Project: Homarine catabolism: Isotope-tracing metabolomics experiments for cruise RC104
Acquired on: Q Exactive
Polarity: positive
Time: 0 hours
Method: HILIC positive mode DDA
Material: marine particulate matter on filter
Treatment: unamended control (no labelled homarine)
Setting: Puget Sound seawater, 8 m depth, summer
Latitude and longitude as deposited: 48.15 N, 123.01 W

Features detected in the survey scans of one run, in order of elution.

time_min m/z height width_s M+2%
8.74 88.0398 6.8e3 8 -
8.74 471.3538 6.5e3 15 -
8.76 182.0314 3.8e4 39 -
8.76 190.0124 2.0e4 10 -
8.76 267.9761 1.6e4 36 -
8.76 137.9801 1.5e4 42 -
8.76 210.1096 1.3e4 8 -
8.76 159.0651 1.2e4 16 -
8.76 192.1746 9.0e3 58 -
8.76 226.0212 8.7e3 23 -
8.76 171.1853 6.8e3 12 -
8.78 206.1386 2.6e4 22 -
8.78 165.0639 2.4e4 36 -
8.78 256.0789 1.5e4 13 -
8.78 172.1330 1.1e4 29 -
8.78 222.1122 1.1e4 113 -
8.78 82.0657 9.3e3 33 -
8.78 138.0661 8.8e3 15 -
8.78 137.1073 8.3e3 9 -
8.78 255.0449 8.2e3 9 -
8.78 179.1043 8.1e3 23 -
8.78 222.1334 7.5e3 13 -
8.80 135.0301 3.4e4 15 -
8.80 153.0406 2.3e4 10 -
8.80 140.0211 2.2e4 120 -
8.80 196.0967 7.4e3 17 -
8.80 250.8573 6.5e3 6 -
8.80 206.1022 6.5e3 13 -
8.80 172.1806 6.3e3 13 -
8.82 182.0784 2.0e4 19 -
8.82 169.0721 1.2e4 16 -
8.82 170.0646 9.3e3 13 -
8.82 163.1094 8.5e3 16 -
8.82 84.0813 8.4e3 58 -
8.85 224.9482 2.4e4 53 -
8.85 226.9461 2.1e4 53 -
8.85 95.0495 1.7e4 13 -
8.85 110.0351 1.4e4 21 -
8.85 183.9218 1.1e4 24 -
8.85 168.0654 1.0e4 48 -
8.85 141.1385 9.9e3 88 -
8.85 375.8794 8.7e3 5 -
8.85 249.8933 8.4e3 9 -
8.87 191.1106 2.2e4 113 -
8.87 200.1280 1.1e4 16 -
8.87 190.0500 7.7e3 19 -
8.87 213.1265 7.5e3 14 -
8.87 143.0301 7.5e3 19 -
8.87 112.0952 6.1e3 16 -
8.89 126.8953 3.8e4 57 -
8.89 188.1279 2.4e4 18 -
8.89 228.0798 1.8e4 18 -
8.89 183.0624 1.7e4 13 -
8.89 185.9197 1.4e4 10 -
8.89 336.3256 1.2e4 24 -
8.89 177.0545 1.2e4 129 -
8.89 116.1071 1.1e4 30 -
8.89 240.0219 8.7e3 33 -
8.89 115.0949 6.5e3 13 -
8.89 150.0265 6.2e3 8 -
8.89 186.0759 5.8e3 12 -
8.91 243.9577 2.6e4 49 -
8.91 149.9711 1.3e4 44 -
8.91 165.9238 9.4e3 53 -
8.91 154.0861 8.9e3 41 -
8.91 294.2020 8.3e3 11 -
8.91 89.0602 7.8e3 40 -
8.94 184.9558 3.6e4 51 -
8.94 228.9808 2.2e4 49 -
8.94 173.0920 1.5e4 20 -
8.94 443.7383 1.1e4 25 -
8.94 190.0895 8.8e3 16 -
8.94 332.1852 7.3e3 15 -
8.94 275.1749 7.0e3 11 -
8.94 187.1262 6.8e3 30 -
8.96 201.1960 3.2e4 31 -
8.96 281.9083 2.5e4 40 -
8.96 202.9663 1.7e4 47 -
8.96 83.0561 1.4e4 29 -
8.96 147.9731 1.2e4 40 -
8.96 445.7362 1.1e4 25 -
8.96 116.9847 1.1e4 21 -
8.96 392.2870 1.1e4 113 -
8.96 200.9333 1.1e4 57 -
8.96 467.7258 9.2e3 29 -
8.96 113.0711 6.8e3 33 -
8.98 124.8974 3.4e4 57 -
8.98 397.7564 2.9e4 16 -
8.98 161.0959 2.0e4 5 -
8.98 341.8303 1.6e4 15 -
8.98 425.7876 1.1e4 11 -
8.98 299.8837 9.1e3 49 -
8.98 352.8470 9.0e3 11 -
8.98 272.1424 8.0e3 69 -
8.98 309.8717 7.8e3 30 -
8.98 99.0920 6.4e3 16 -
8.98 140.8711 6.4e3 34 -
8.98 245.1493 6.3e3 11 -
9.01 122.0312 3.5e4 16 -
9.01 395.7585 1.7e4 14 -
9.01 179.0847 1.6e4 16 -
9.01 339.8323 1.5e4 21 -
9.01 184.0566 9.2e3 57 -
9.01 438.7831 8.8e3 12 -
9.01 448.6936 8.8e3 25 -
9.01 427.7857 7.8e3 6 -
9.01 400.7138 6.3e3 12 -
9.01 210.0583 6.1e3 17 -
9.01 607.7409 6.0e3 9 -
9.02 399.7542 1.9e4 21 -
9.02 248.9903 1.6e4 47 -
9.02 143.0107 1.3e4 100 -
9.02 114.9867 1.1e4 18 -
9.02 184.1331 1.0e4 20 -
9.02 344.7877 9.9e3 46 -
9.02 350.8491 9.4e3 46 -
9.02 238.0932 9.3e3 23 -
9.02 143.0395 9.2e3 13 -
9.02 402.7117 9.0e3 15 -
9.04 285.9041 2.8e4 45 -
9.04 241.9597 2.2e4 53 -
9.04 144.0784 1.7e4 15 -
9.04 171.0763 1.3e4 24 -
9.04 346.7856 1.1e4 30 -
9.04 349.8839 1.1e4 45 -
9.04 312.8874 8.7e3 11 -
9.07 129.1023 2.9e4 26 -
9.07 290.8594 1.9e4 49 -
9.07 187.1440 1.8e4 62 -
9.07 246.9924 1.5e4 43 -
9.07 137.1073 8.6e3 10 -
9.07 343.8280 6.9e3 14 -
9.09 95.0495 2.0e4 18 -
9.09 242.8797 1.3e4 49 -
9.09 217.1068 8.1e3 24 -
9.09 349.7431 8.0e3 23 -
9.09 185.9566 7.4e3 18 -
9.09 121.0887 6.8e3 21 -
9.09 206.1022 6.6e3 6 -
9.09 250.9877 6.4e3 9 -
9.12 98.9845 2.3e4 75 -
9.12 140.0375 2.1e4 24 -
9.12 184.0443 1.8e4 45 -
9.12 198.0793 1.2e4 34 -
9.12 186.1851 9.6e3 104 -
9.12 159.0303 7.6e3 40 -
9.12 229.1374 7.3e3 20 -
9.12 163.0752 7.3e3 49 -
9.12 93.0343 5.8e3 14 -
9.14 159.0763 3.4e4 45 -
9.14 116.0021 1.5e4 98 -
9.14 192.1746 9.2e3 36 -
9.14 88.1125 6.4e3 45 -
9.16 213.0943 1.0e4 27 -
9.19 229.9777 2.6e4 50 -
9.19 228.9837 1.3e4 49 -
9.19 154.0862 8.6e3 31 -
9.19 158.0963 7.6e3 22 -
9.19 175.1157 7.5e3 13 -
9.19 165.1385 7.0e3 34 -
9.19 222.1085 6.5e3 12 -
9.19 263.0059 6.1e3 10 -
9.19 301.9003 5.9e3 20 -
9.21 186.9537 3.9e4 50 -
9.21 182.0235 3.1e4 123 -
9.21 244.9441 1.7e4 53 -
9.21 169.0606 1.4e4 17 -
9.21 436.3417 7.6e3 20 -
9.21 88.0955 6.8e3 66 -
9.21 194.1022 6.5e3 13 -
9.24 213.0937 9.3e3 7 -
9.24 179.0636 7.7e3 42 -
9.24 261.0081 7.0e3 13 -
9.26 93.0218 9.3e3 76 -
9.26 86.0969 8.1e3 20 -
9.26 536.1648 7.9e3 37 -
9.26 260.9216 7.3e3 33 -
9.26 172.1330 6.1e3 17 -
9.29 198.1236 4.1e4 18 -
9.29 204.9643 1.8e4 45 -
9.29 226.1183 8.7e3 18 -
9.29 101.0794 6.8e3 24 -
9.29 155.1176 6.8e3 18 -
9.31 226.9828 2.1e4 50 -
9.31 160.1331 1.9e4 20 -
9.31 242.9462 1.6e4 30 -
9.31 74.0607 1.5e4 126 -
9.31 168.0598 1.5e4 21 -
9.31 244.1177 1.4e4 69 -
9.31 347.8860 1.4e4 45 -
9.31 154.1338 1.1e4 23 -
9.31 442.1913 9.9e3 33 -
9.31 202.9313 8.3e3 43 -
9.31 300.9366 7.9e3 33 -
9.33 118.0351 9.6e3 56 -
9.33 358.2695 7.8e3 23 -
9.33 423.0145 7.8e3 27 -
9.33 287.9680 6.1e3 20 -
9.33 190.0497 6.1e3 23 -
9.35 355.3678 9.3e3 61 -
